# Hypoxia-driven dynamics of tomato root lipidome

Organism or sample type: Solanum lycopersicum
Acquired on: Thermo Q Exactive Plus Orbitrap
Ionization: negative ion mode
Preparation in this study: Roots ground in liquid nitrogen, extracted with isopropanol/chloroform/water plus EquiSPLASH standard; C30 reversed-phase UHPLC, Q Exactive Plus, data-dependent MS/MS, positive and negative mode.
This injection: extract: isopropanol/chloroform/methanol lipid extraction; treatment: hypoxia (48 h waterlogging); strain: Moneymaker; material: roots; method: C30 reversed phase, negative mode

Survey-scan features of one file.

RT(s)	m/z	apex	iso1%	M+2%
852	158.9686	1.2e5	-	-
852	977.5059	6.3e4	64	-
852	111.0074	5.6e4	-	-
854	397.3688	4.1e5	29	-
854	529.5314	1.6e5	40	-
854	592.5289	8.3e4	35	-
854	567.5068	5.4e4	-	-
855	113.9876	3.7e5	-	-
855	146.9225	3.2e5	-	-
855	642.5202	1.7e5	-	-
856	600.5213	2.8e5	38	6
856	687.5218	8.6e4	-	-
856	668.5091	7.9e4	45	-
857	812.5454	1.5e5	65	-
857	112.9803	1.3e5	-	-
857	688.5123	8.6e4	-	-
857	735.5193	5.3e4	47	-
859	987.6265	2.4e5	53	20
859	112.9446	1.2e5	-	-
859	342.8552	8.4e4	-	-
859	193.9308	6.5e4	-	-
859	115.9595	6.3e4	-	-
859	437.2058	5.7e4	-	-
859	158.9081	5.5e4	-	-
861	697.4819	3.3e5	42	12
861	145.9301	1.9e5	-	-
861	580.4950	1.9e5	36	-
861	786.5731	1.3e5	37	-
861	158.9675	1.0e5	-	-
861	160.9174	1.0e5	-	-
861	226.9781	9.9e4	-	-
861	158.9813	9.1e4	-	-
861	102.9306	8.1e4	-	-
861	159.0391	7.8e4	-	-
861	259.9008	7.7e4	-	-
861	115.9236	7.3e4	-	-
861	889.6414	6.2e4	47	-
861	101.9400	5.5e4	-	-
861	648.4831	5.4e4	-	-
862	212.9104	5.3e5	-	-
862	722.5065	4.3e5	26	-
862	258.9009	3.4e5	-	-
862	200.8583	1.9e5	-	-
862	112.9457	1.3e5	-	-
862	643.1790	1.3e5	-	-
862	112.9875	1.1e5	-	-
862	341.8574	9.8e4	-	-
862	127.0388	9.8e4	-	-
862	644.1811	8.5e4	-	-
862	597.1890	7.9e4	52	-
862	160.9901	7.0e4	-	-
862	115.9152	6.8e4	-	-
862	158.9098	6.5e4	-	-
862	128.9273	6.4e4	-	-
862	173.9253	6.3e4	-	-
862	213.9104	6.3e4	-	-
862	101.9227	6.1e4	-	-
862	199.8505	5.6e4	-	-
862	115.8796	5.6e4	-	-
862	303.8987	5.5e4	-	-
864	145.0495	3.5e5	-	-
864	807.5304	1.7e5	44	-
864	861.5500	7.8e4	63	-
864	115.9606	5.4e4	-	-
867	796.5989	8.9e4	-	-
868	598.5056	5.7e4	47	-
870	455.3744	1.0e5	28	-
870	136.8905	6.9e4	-	-
871	676.4931	7.6e4	40	-
872	781.5730	1.3e5	41	-
872	112.9977	6.4e4	-	-
873	134.8935	2.3e5	-	-
874	854.5923	2.1e5	48	13
874	863.4379	1.7e5	-	-
874	714.4559	1.4e5	38	-
874	714.4242	7.5e4	40	-
874	782.4963	5.5e4	41	-
874	713.8798	7.1e4	-	-
874	798.5664	7.1e4	43	-
875	715.1294	8.3e4	66	-
876	814.4340	2.5e5	58	18
876	178.6284	5.3e4	-	-
877	862.4395	1.3e5	-	-
877	864.4393	9.9e4	40	-
878	747.5187	4.8e5	50	-
878	165.0399	1.3e5	-	-
878	313.0788	9.3e4	-	-
878	239.0595	9.1e4	-	-
879	103.0386	1.5e5	-	-
880	112.9800	9.5e4	-	-
881	145.0495	3.4e5	-	-
881	112.9803	1.3e5	-	-
881	778.5612	1.2e5	44	-
881	749.5259	5.6e4	-	-
883	965.5066	7.0e4	-	-
885	773.5344	3.0e5	48	13
887	702.5084	1.2e5	45	-
887	112.9977	5.7e4	-	-
888	116.9196	5.2e5	-	-
891	800.5454	5.2e5	48	-
891	112.9977	7.3e4	-	-
892	111.0074	5.4e4	-	-
894	854.5921	8.7e4	59	-
895	566.4793	2.6e5	39	-
896	849.5503	4.9e5	47	18
896	987.6266	1.9e5	63	21
898	804.5764	1.3e5	51	15
901	113.0230	2.2e5	-	-
902	130.9278	1.8e5	-	-
902	708.5461	1.7e5	-	-
902	112.9801	1.4e5	-	-
902	127.0388	1.0e5	-	-
902	159.0390	8.8e4	-	-
902	115.9598	8.8e4	-	-
902	112.9977	6.9e4	-	-
902	443.3532	6.6e4	42	-
904	113.9876	5.5e5	-	-
906	837.5741	1.8e5	58	19
906	112.9875	1.4e5	-	-
906	614.5369	9.0e4	44	-
906	115.8785	8.8e4	-	-
906	333.8563	7.7e4	-	-
906	812.5446	5.4e4	-	-
906	682.5243	5.3e4	-	-
907	766.5397	5.1e5	51	12
907	102.9306	1.2e5	-	-
907	731.4876	1.0e5	40	-
907	115.9405	6.7e4	-	-
907	821.5468	6.2e4	-	-
907	115.9141	6.1e4	-	-
909	130.9278	2.3e5	-	-
909	160.9174	1.8e5	-	-
909	112.9880	1.6e5	-	-
909	695.4662	1.1e5	-	-
909	551.1987	8.7e4	-	-
909	160.9345	6.8e4	-	-
909	583.1364	6.3e4	-	-
909	116.9316	5.5e4	-	-
910	200.8583	4.6e5	-	-
910	114.9327	4.4e5	-	-
910	117.9178	3.9e5	-	-
910	226.9781	1.8e5	-	-
910	259.9007	1.8e5	-	-
910	112.9809	1.4e5	-	-
910	199.8504	1.4e5	-	-
910	341.8575	1.3e5	-	-
910	158.9813	1.1e5	-	-
910	201.8585	1.0e5	-	-
910	336.8557	1.0e5	-	-
910	158.9098	9.4e4	-	-
910	711.4980	8.8e4	-	-
910	256.9063	8.1e4	-	-
910	594.5107	7.6e4	-	-
910	598.1910	6.8e4	-	-
910	975.6267	6.1e4	-	-
910	242.9057	6.0e4	-	-
910	261.9143	5.5e4	-	-
910	274.8960	5.3e4	-	-
912	134.8934	3.6e5	-	-
912	100.9245	3.2e5	-	-
912	112.9804	1.7e5	-	-
912	158.9675	1.2e5	-	-
912	303.8986	1.1e5	29	-
912	158.9681	1.1e5	-	-
912	221.8784	1.1e5	-	-
912	437.2059	9.6e4	24	-
912	159.0400	9.4e4	-	-
912	115.9150	9.0e4	-	-
912	115.9603	8.8e4	-	-
912	144.9587	8.7e4	-	-
912	115.8793	8.6e4	-	-
912	334.8549	7.5e4	-	-
912	407.1688	6.8e4	35	-
912	116.9237	6.5e4	-	-
912	629.1269	6.2e4	53	-
912	726.4983	5.7e4	56	-
912	330.8571	5.6e4	-	-
914	643.1787	2.5e5	56	23
914	115.9228	8.5e4	-	-
914	158.9803	8.3e4	-	-
914	696.4693	5.2e4	-	-
917	519.4056	6.0e4	-	-
918	612.5212	9.0e4	-	-
918	812.5805	6.8e4	-	-
920	828.4496	7.0e4	66	-
921	773.5343	1.6e5	53	15
921	877.4532	1.1e5	64	-
921	876.4551	7.3e4	-	-
922	146.9224	3.0e5	-	-
922	778.5607	2.0e5	44	18
922	951.5134	8.8e4	83	-
925	567.3823	3.5e5	43	28
925	193.0341	5.8e4	-	-
925	770.5347	5.6e4	66	-
926	136.8905	1.1e5	-	-
926	702.5088	1.1e5	43	-
926	334.8550	6.3e4	-	-
926	736.4930	5.6e4	-	-
928	954.6594	1.8e5	71	28
928	582.5105	1.5e5	47	-
